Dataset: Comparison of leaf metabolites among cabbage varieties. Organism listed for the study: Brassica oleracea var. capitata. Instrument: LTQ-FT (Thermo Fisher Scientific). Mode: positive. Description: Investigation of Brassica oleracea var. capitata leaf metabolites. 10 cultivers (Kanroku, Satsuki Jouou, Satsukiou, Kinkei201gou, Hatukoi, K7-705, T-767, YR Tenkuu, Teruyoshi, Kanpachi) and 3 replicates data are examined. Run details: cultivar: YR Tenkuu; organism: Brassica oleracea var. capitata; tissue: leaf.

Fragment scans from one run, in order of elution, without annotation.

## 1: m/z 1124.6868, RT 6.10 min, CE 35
994.5931 5
995.6454 6
1038.7244 4
1065.6409 68
1066.6266 100
1105.6467 16
1106.6506 26

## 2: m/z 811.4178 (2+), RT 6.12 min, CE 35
665.8943 7
666.6037 8
679.8174 26
680.4996 34
722.7629 15
727.7334 4
736.6058 100
737.5848 24
788.1285 16
788.9772 4
793.2883 6
793.9203 4
801.7476 4
1065.4749 7
1164.5338 15
1165.6344 13
1221.6125 7
1222.6909 5

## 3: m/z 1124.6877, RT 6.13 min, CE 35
994.6185 7
995.6494 6
1038.6689 4
1065.6669 100
1066.6583 80
1105.6980 23
1106.6371 20

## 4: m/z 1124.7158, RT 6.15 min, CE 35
994.5625 6
995.6160 7
1065.6450 81
1066.6814 100
1096.7823 4
1105.7008 19
1106.6477 24

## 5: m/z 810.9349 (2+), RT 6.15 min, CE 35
308.2417 4
456.3550 4
665.8585 13
666.5707 11
671.2936 5
680.0386 85
680.9601 12
722.6489 22
727.4453 5
728.0803 5
736.3133 100
736.9777 88
773.0651 7
788.1407 37
792.9794 11
793.7433 8
801.6426 5
928.0630 4
992.8515 6
994.4571 11
1065.4575 12
1066.4067 6
1164.5317 34
1165.5858 18
1166.5447 6
1221.5327 11
1222.7146 9

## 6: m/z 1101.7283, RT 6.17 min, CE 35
339.1971 5
485.2341 17
486.1916 9
504.3494 4
607.3000 12
647.3092 35
665.3006 100
891.5264 7
970.5100 5
1043.4590 18
1083.4968 31

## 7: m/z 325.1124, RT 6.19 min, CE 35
127.1201 9
144.9816 12
163.0371 16
247.0834 5
253.1428 11
258.9888 13
270.9914 36
288.3275 32
288.9468 100
306.9858 9

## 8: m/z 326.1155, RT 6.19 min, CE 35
128.0835 4
145.0385 6
146.0618 4
163.0061 7
164.0569 9
254.1135 12
259.0724 6
260.0099 12
269.1893 8
271.9508 33
282.0350 16
289.0422 16
289.8709 100
308.0866 7

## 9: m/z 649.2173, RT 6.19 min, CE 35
288.0157 27
288.7382 100
325.0217 49
486.8165 100
537.1320 44
592.9661 62
616.9986 18

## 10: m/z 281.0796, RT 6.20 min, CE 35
152.1035 6
217.0484 100

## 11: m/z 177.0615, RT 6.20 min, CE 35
61.0852 26
134.1196 100

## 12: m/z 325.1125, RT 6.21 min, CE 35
127.0500 7
145.0414 10
163.0283 15
247.1229 4
253.0767 12
258.8447 17
271.0878 33
288.1333 20
288.9256 100
306.9875 8

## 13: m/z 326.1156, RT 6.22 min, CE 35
128.1337 4
145.0631 6
146.1199 4
162.9758 9
164.1116 7
223.9635 4
254.0129 12
259.0406 7
259.9447 10
269.2778 7
272.0773 25
282.0170 17
289.3092 25
289.9505 100
308.0381 8

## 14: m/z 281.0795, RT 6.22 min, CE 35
152.0931 5
217.0737 100

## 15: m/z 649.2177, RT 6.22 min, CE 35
325.0423 100
437.4922 58
487.0214 60
617.1549 46

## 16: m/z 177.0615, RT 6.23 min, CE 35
61.2102 24
134.0341 100

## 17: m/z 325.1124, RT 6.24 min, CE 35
127.0436 8
145.1266 8
163.0351 14
253.1302 9
258.9670 13
270.9540 28
288.1017 7
288.8214 100
307.0673 8

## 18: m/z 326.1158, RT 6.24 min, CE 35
145.0767 4
146.1029 5
162.9222 7
164.0524 9
254.0901 12
259.0635 5
260.0095 11
269.2505 11
271.9414 27
282.0484 18
289.1237 16
289.8487 100
308.1071 9

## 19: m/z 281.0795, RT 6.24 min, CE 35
152.1159 5
217.0654 100

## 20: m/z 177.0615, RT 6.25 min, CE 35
61.0818 28
134.0392 100

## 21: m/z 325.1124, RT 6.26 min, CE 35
127.0258 6
145.0750 9
163.0028 13
247.0302 4
253.0641 11
258.7723 15
271.1022 29
288.1605 12
288.8435 100
306.9373 9

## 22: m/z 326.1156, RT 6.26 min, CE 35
145.9420 5
163.0048 7
164.1180 6
254.0410 16
259.9377 11
268.2065 6
269.2257 19
270.0819 5
272.0688 30
282.1253 22
289.0760 18
289.9963 100
307.9714 8

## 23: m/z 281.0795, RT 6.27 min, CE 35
152.1033 5
217.0622 100

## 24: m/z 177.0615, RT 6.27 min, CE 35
61.0985 27
134.0223 100

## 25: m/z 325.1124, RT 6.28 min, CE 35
127.0508 8
145.0651 10
163.0906 16
252.9779 11
258.8153 16
270.9799 29
288.2328 23
288.9054 100
307.0287 8

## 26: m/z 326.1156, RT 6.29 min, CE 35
146.0082 4
162.9920 7
253.8876 10
259.7234 10
268.1371 25
269.1856 100
270.2614 12
272.0827 21
282.0282 45
288.8182 7
289.8343 85
308.1321 6

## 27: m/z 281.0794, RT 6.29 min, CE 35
152.0688 7
217.1084 100

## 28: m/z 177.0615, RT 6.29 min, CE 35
61.1233 25
134.1195 100

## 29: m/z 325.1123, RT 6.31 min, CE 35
127.0585 9
144.9844 11
162.9379 16
247.1329 4
253.0620 12
258.8205 16
271.0631 33
288.2110 24
288.9066 100
307.0102 8

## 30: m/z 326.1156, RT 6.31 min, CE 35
145.1894 5
146.0231 5
162.9380 8
163.9831 8
254.0829 11
258.9617 4
259.8654 14
269.2052 15
270.0972 5
272.0971 27
282.0834 19
289.2336 21
290.0070 100
308.0842 8
